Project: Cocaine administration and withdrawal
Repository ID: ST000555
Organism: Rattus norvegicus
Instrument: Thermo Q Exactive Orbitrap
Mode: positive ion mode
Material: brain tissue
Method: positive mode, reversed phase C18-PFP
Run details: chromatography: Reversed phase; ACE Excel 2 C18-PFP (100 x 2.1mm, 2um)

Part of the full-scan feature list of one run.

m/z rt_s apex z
347.2 339 3.4e4 -
552.5 339 3.1e4 -
340.5 339 3.0e4 -
907.3 339 3.0e4 -
464.4 339 2.7e4 -
885.6 339 2.4e4 -
344.2 339 7.7e4 -
903.7 339 7.1e4 -
341.1 339 7.0e4 -
351.3 339 5.1e4 -
547.3 339 4.0e4 -
567.3 339 3.8e4 -
714.5 339 3.1e4 -
655.7 339 2.8e4 -
255.3 339 2.7e4 -
648.6 340 9.3e4 -
345.0 340 7.7e4 -
336.5 340 6.9e4 -
565.3 340 6.6e4 1
563.4 340 6.4e4 1
879.7 340 5.4e4 -
352.3 340 4.8e4 -
687.6 340 3.7e4 -
325.2 340 3.6e4 -
908.3 340 3.2e4 -
478.8 340 2.6e4 -
706.3 340 2.5e4 -
708.2 340 4.8e4 -
681.5 340 4.7e4 -
709.3 340 4.4e4 -
886.7 340 4.2e4 -
881.2 340 3.5e4 -
749.8 340 3.0e4 -
713.5 340 2.9e4 -
862.6 340 2.6e4 -
593.3 340 2.5e4 -
682.3 341 9.3e4 1
282.5 341 6.8e4 -
305.4 341 5.9e4 -
342.3 341 4.6e4 -
